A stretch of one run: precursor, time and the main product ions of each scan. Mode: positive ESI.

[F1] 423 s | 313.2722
strong (>30%): 313.2754
medium (5-30%): 91.0552 149.0238 205.0883
weak (<5%): 109.1078 239.0807 239.2487 257.2505 296.1920

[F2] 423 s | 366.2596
strong (>30%): 88.1129

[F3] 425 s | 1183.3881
strong (>30%): 1120.6945 1183.3890
medium (5-30%): 289.1545 937.1132 1014.5613 1087.3418 1087.6639 1120.3533 1120.3923 1123.7312 1139.7097 1173.2542 1177.7227 1178.0483

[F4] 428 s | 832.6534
strong (>30%): 774.5984 832.6597
medium (5-30%): 184.0722

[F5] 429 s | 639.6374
strong (>30%): 88.1130 639.6375
medium (5-30%): 264.2758 534.5206 552.5393 622.4053
weak (<5%): 282.2694 509.2791 510.2917 516.5088 537.5336 566.3424 622.4348

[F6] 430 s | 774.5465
strong (>30%): 184.0735 577.5203 756.6273
medium (5-30%): 264.2692 265.2716 313.2732 339.2901 574.5563 575.5589 576.5652 593.5693 594.5723 595.5280
weak (<5%): 592.5688

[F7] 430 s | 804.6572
strong (>30%): 746.6058
medium (5-30%): 184.0722 804.6560

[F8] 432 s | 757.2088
strong (>30%): 264.2679 265.2742 266.2793 575.5564 576.5557 577.5563 587.5431 588.5345 594.5723 595.5863 615.5594 616.5663
medium (5-30%): 339.2803 577.5958

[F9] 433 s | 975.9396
strong (>30%): 424.4174 534.5245 552.5317
medium (5-30%): 264.2555 264.2739 338.3736 338.4048 382.3964 424.4399 587.5610 762.5974 957.6994 975.9460

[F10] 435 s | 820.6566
strong (>30%): 762.5997
medium (5-30%): 184.0724 679.5643

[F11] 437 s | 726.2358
strong (>30%): 339.2920 388.2602 585.5178
medium (5-30%): 337.2763 388.2780 390.2648 628.5336 683.4820

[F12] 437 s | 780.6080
strong (>30%): 639.5680 780.6121
medium (5-30%): 262.2527 600.5696
weak (<5%): 387.2868 388.2911 389.2963 390.3103 391.3050 392.2880 393.2951 588.5702 602.5862 618.5817

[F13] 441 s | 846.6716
strong (>30%): 788.6160
medium (5-30%): 184.0729 846.6641

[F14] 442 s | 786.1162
strong (>30%): 184.0726
medium (5-30%): 767.6494
weak (<5%): 185.0786

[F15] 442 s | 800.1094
strong (>30%): 601.5794 619.5827 781.6354 782.6414 788.6188 789.6199
medium (5-30%): 184.0733 262.2544 602.5787 620.5953 638.6108 658.5798 659.5818 800.1118

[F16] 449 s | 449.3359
strong (>30%): 59.0625 449.3382
weak (<5%): 407.1873

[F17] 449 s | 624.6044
strong (>30%): 606.5817 624.6137
medium (5-30%): 59.0634 264.2659 588.5725
weak (<5%): 250.2556 282.2888 548.5424 607.4191

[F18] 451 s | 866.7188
strong (>30%): 866.7147
medium (5-30%): 628.6019 790.6558 808.6639
weak (<5%): 59.0627 184.0722 264.2676 610.5875 646.6119

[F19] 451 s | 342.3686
strong (>30%): 301.1409 342.3732
medium (5-30%): 282.3183

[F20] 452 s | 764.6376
strong (>30%): 102.1288 184.0742 262.2534 607.3927 663.4539
medium (5-30%): 185.0757 495.2684 551.3310 584.5763 602.5869
weak (<5%): 186.0807

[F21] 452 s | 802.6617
strong (>30%): 184.0729 622.6058 639.6071 640.6148
medium (5-30%): 620.5992 621.6011 623.6190 638.6097 759.5280
weak (<5%): 785.6607

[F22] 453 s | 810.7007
strong (>30%): 630.6099 792.6635
medium (5-30%): 262.2522 263.2567 264.2672 265.2711 612.5986 627.5342 629.6046 648.6226 751.5294
weak (<5%): 184.0734 628.6028

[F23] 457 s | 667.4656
strong (>30%): 611.4030 667.4688
medium (5-30%): 497.2707 498.2741 499.2787 554.3355 555.3397 607.3932 610.3987
weak (<5%): 441.2064 442.2115 443.2152 496.2660 553.3358

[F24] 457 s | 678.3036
strong (>30%): 661.4513 663.4652
medium (5-30%): 495.2757 563.5377 563.5594 661.5060
weak (<5%): 563.5160

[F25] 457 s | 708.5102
strong (>30%): 607.3909 663.4537 708.5108
medium (5-30%): 495.2645 551.3270
weak (<5%): 439.2001

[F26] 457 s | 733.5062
strong (>30%): 733.5071
medium (5-30%): 71.0621 184.0727 340.2914 341.2982 592.5619
weak (<5%): 339.2906 342.2984 368.3246 393.2937 394.2964 395.3022 590.5673 715.5748

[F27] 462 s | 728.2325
strong (>30%): 339.2905 390.2773 587.5428
weak (<5%): 462.2915 710.5795

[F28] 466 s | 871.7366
strong (>30%): 813.6852
medium (5-30%): 184.0734 871.7376

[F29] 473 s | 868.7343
strong (>30%): 792.6725 868.7333
medium (5-30%): 630.6183 810.6799
weak (<5%): 59.0630 264.2679 612.6062 648.6226

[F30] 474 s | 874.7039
strong (>30%): 689.6428 816.6494
medium (5-30%): 184.0724

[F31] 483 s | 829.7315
strong (>30%): 649.6330 650.6453 667.6426 812.6982
medium (5-30%): 184.0724 632.6334 648.6265 666.6411

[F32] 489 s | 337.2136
strong (>30%): 59.0626 337.2147
medium (5-30%): 279.0938
weak (<5%): 263.2453

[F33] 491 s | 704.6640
strong (>30%): 704.6650
medium (5-30%): 59.0624 407.3185
weak (<5%): 184.0735 392.2928 419.2540 425.4881 426.4955 449.3675 563.5093 563.5594 599.4875 646.6113 646.6439

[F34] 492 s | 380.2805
strong (>30%): 102.1271
medium (5-30%): 149.0196 338.3801 380.2799
weak (<5%): 279.1614

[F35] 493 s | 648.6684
strong (>30%): 264.2686 618.6174 630.6187
medium (5-30%): 252.2689 282.2793 384.3824

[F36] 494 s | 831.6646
strong (>30%): 813.6925 831.6739
medium (5-30%): 184.0723 632.6241 633.6275 649.6292 650.6339 651.6356
weak (<5%): 264.2684 265.2715 631.6161

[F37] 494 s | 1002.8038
strong (>30%): 175.1189 1002.8057
medium (5-30%): 925.6434 985.6528
weak (<5%): 340.3975 838.6884 925.6016 925.7690

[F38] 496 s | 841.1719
strong (>30%): 184.0730 841.1664
medium (5-30%): 781.6131 823.7019

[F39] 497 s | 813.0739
strong (>30%): 264.2681 632.6329 794.6859
medium (5-30%): 614.6230 633.6382 650.6439 795.6901
weak (<5%): 282.2791 616.6376

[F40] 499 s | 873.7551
strong (>30%): 815.6992 873.7529
medium (5-30%): 184.0730 688.6313 797.6952
weak (<5%): 634.6431 635.6450 796.6924

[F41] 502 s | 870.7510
strong (>30%): 184.0728 632.6338 794.6862 812.6967
medium (5-30%): 59.0631 264.2683 614.6210 650.6428 867.9309

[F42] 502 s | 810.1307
strong (>30%): 264.2680 392.2926 419.3517 630.6136 669.6143 792.6622
medium (5-30%): 184.0728 252.2751 390.2862 421.3670 618.6476 632.6255 648.6267 792.7056

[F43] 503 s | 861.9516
strong (>30%): 354.4096 861.9429
weak (<5%): 844.6888

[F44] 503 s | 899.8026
strong (>30%): 632.6342 794.6862 812.6940 839.6986
medium (5-30%): 88.1110 184.0706 264.2657 354.4168 508.5417 509.5519 614.6216 650.6375 714.6523 841.7104

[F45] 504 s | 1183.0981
strong (>30%): 354.4120 794.6826 795.6871 812.6922 813.6971 829.6454
medium (5-30%): 355.4095 535.5690 632.6327 633.6420 687.6308 688.6306 813.7415 828.6335

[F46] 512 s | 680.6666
strong (>30%): 663.4535
medium (5-30%): 383.3153 407.3136 495.2672 551.3279 575.5022 607.3898
weak (<5%): 439.2022 680.6745

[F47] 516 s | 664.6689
strong (>30%): 496.2701 552.3297 608.3945 646.6492 664.6719
medium (5-30%): 264.2677 341.3044 439.2026 440.2054 495.2700 551.3287 606.6189 607.3941 629.5310

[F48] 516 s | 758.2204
strong (>30%): 758.2185
medium (5-30%): 184.0725 221.0829 281.0493 339.2889 341.0161 355.0711 367.3254 392.2927 420.3153 429.0835 429.1067 503.1076 503.4256

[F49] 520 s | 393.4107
strong (>30%): 149.0236 150.0255 393.4086
medium (5-30%): 151.0282 281.1675 376.2610
weak (<5%): 57.0732 71.0870 123.1170 167.0359 168.0376 169.0396

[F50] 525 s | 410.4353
strong (>30%): 328.3599 410.4314
medium (5-30%): 132.1375 149.0259 310.3503 393.2858
weak (<5%): 150.0223 266.2969 280.2950 281.3152 282.3170 312.3646 322.3064 357.2805

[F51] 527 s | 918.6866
strong (>30%): 918.6920
medium (5-30%): 690.6475 735.6278 831.6700 859.6183 860.6949
weak (<5%): 184.0737 536.5776 689.6413 830.6830 859.6950

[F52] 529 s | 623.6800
strong (>30%): 536.5771 623.6811
medium (5-30%): 88.1131

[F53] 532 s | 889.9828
strong (>30%): 354.4093 889.9744
medium (5-30%): 689.6338 690.6450 831.6523 831.6792
weak (<5%): 536.5643 854.7243

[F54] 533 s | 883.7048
strong (>30%): 872.7100
medium (5-30%): 184.0717 711.6219 835.6119 873.7134 883.6973

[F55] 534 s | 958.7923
strong (>30%): 873.7102 900.7386 958.7918
medium (5-30%): 184.0727 663.4526 871.6977 872.7072
weak (<5%): 504.3447 875.7156 894.6906 896.6943 899.7007 899.7264

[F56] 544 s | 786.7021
strong (>30%): 786.6907
medium (5-30%): 88.1130 184.0725 395.3497 531.4481
weak (<5%): 392.2792 489.3934 508.5817 599.5037 624.6298 645.6218 699.6003 751.6151 768.6553

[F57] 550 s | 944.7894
strong (>30%): 886.7258
medium (5-30%): 184.0728

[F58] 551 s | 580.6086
strong (>30%): 301.1405 302.1436
medium (5-30%): 548.5735

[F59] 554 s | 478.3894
strong (>30%): 88.1128 478.3889

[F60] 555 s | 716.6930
strong (>30%): 716.6944
medium (5-30%): 59.0631 699.5981
weak (<5%): 339.2939 601.5257

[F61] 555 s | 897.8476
strong (>30%): 792.7341 897.8469
medium (5-30%): 838.6398
weak (<5%): 184.0709 712.6246 714.6330

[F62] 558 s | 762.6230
strong (>30%): 463.3791 465.3947 491.4093 575.5027 601.5234 680.6164
medium (5-30%): 184.0730 489.3931 519.4382 545.4503 547.4729 573.4916 702.6093 745.6187

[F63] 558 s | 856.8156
strong (>30%): 466.5344
medium (5-30%): 184.0737 761.5068 773.5473 791.5558

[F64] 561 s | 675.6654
strong (>30%): 640.6288
medium (5-30%): 360.3520 675.6667

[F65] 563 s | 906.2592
strong (>30%): 906.2559
medium (5-30%): 355.0695 429.0908
weak (<5%): 221.0857 281.0528 341.0192 400.9955 505.3450 566.6068 717.6799 847.6666 889.2380 900.7331 900.7642

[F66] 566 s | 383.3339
strong (>30%): 301.1408 383.3298

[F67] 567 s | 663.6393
strong (>30%): 495.2642 551.3268 607.3901
medium (5-30%): 383.1389 439.2023 576.6060
weak (<5%): 327.0782

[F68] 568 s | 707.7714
strong (>30%): 620.6703 707.7617
medium (5-30%): 427.4669 428.4743 606.6612 649.6656
weak (<5%): 88.1129 184.0719

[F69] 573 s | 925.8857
strong (>30%): 820.7661 925.8804
weak (<5%): 764.7062

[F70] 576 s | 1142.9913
strong (>30%): 480.5491 1142.9963

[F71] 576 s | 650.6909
strong (>30%): 592.6407 650.6918
medium (5-30%): 59.0630

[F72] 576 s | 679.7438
strong (>30%): 592.6393
medium (5-30%): 88.1131 679.7452

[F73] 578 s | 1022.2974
strong (>30%): 1003.8694 1004.8761
medium (5-30%): 59.0638 264.2691 265.2722 576.5613 577.5619 577.5920 1003.9213
weak (<5%): 578.5879 937.7687

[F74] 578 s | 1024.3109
strong (>30%): 1024.3026
weak (<5%): 59.0624 612.3552 624.6055 651.6354 964.5597 1004.8727 1005.8711 1005.9266 1005.9579 1006.8311 1006.8701 1006.9008 1006.9162

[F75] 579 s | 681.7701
strong (>30%): 594.6443 664.4547
medium (5-30%): 88.1122 495.2660 496.2719 552.3317 593.6446 608.3929
weak (<5%): 551.3293

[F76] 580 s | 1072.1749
strong (>30%): 480.5511 1054.9006 1072.1791
medium (5-30%): 1053.8881

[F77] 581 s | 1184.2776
strong (>30%): 592.6386 1184.2698
medium (5-30%): 1124.8505

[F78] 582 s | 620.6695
strong (>30%): 264.2682 602.5873
medium (5-30%): 252.2677 282.2764 292.2952 296.2955 298.3097 324.3245 352.3553 354.3853 356.3448 380.3879 590.5786 590.6016

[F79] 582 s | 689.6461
strong (>30%): 689.6441
medium (5-30%): 602.6207
weak (<5%): 88.1086 265.2484 265.2616 298.3463 336.3277 467.4118 606.6870 629.6311 671.7136 672.4979

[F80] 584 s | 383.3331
strong (>30%): 301.1406 383.3302

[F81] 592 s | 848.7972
strong (>30%): 848.7896
medium (5-30%): 575.4927 576.4960
weak (<5%): 549.4839 550.4811 551.4788 574.4901 577.5029 663.6219 747.7246 761.5729 788.6755 830.7994 831.7322

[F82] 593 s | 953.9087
strong (>30%): 848.7900 953.9111
medium (5-30%): 766.6163 792.7412 795.6102 907.7322
weak (<5%): 682.5264 797.5947 797.6343 808.6395 811.5963 846.5311 853.6426 853.6813

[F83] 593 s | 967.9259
strong (>30%): 967.9213
medium (5-30%): 848.8040
weak (<5%): 102.1259 824.6442 846.7493 846.7966 849.7009 862.7896 880.7892 899.6964 907.5328 907.6774 949.8264 950.7227

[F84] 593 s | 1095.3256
strong (>30%): 1095.3337
medium (5-30%): 1060.9181 1070.8904 1078.9200
weak (<5%): 59.0617 264.2682 265.2666 616.5955 634.6152 668.6367 824.6694 849.6857 1076.9257 1077.9449

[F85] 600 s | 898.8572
strong (>30%): 508.5826 600.5093 601.5125
medium (5-30%): 599.5018 881.7529
weak (<5%): 598.4917 602.5211 603.5287

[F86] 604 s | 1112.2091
strong (>30%): 508.5801 1076.9329
medium (5-30%): 1094.9614 1112.2164
weak (<5%): 668.6448

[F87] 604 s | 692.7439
strong (>30%): 577.5150 634.6823
medium (5-30%): 284.2914 301.1410 302.1454 312.3262 413.2639 414.2681 508.5821 605.6483

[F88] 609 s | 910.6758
strong (>30%): 852.7119 910.6675
medium (5-30%): 599.5045 613.5230 893.7617
weak (<5%): 520.5761 564.5131 597.4890 601.5139 615.5364 625.5187 817.5076 825.6813 875.7536

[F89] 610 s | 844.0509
strong (>30%): 184.0703 184.0804 545.4554 547.4709 564.6114 565.6177 565.6557 659.5731 659.5995 659.6318 825.7837
medium (5-30%): 573.5095 825.8040 825.8405

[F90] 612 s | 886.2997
strong (>30%): 581.8358 886.2979
medium (5-30%): 580.8265 613.8911
weak (<5%): 582.8530

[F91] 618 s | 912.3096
strong (>30%): 912.3080
medium (5-30%): 607.8490 608.8563 609.8625 611.8802 612.8835 613.8873 615.5353 827.7078 854.7301
weak (<5%): 599.5028 610.8723 895.7731 903.7408

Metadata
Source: Mus musculus
Study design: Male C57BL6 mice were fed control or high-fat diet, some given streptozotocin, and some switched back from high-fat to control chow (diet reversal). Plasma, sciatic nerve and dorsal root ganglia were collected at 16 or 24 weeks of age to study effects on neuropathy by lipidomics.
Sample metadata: strain: C57BL/6; material: sciatic nerve; time: 24 weeks of age; treatment: high-fat diet, diet reversed to control
Data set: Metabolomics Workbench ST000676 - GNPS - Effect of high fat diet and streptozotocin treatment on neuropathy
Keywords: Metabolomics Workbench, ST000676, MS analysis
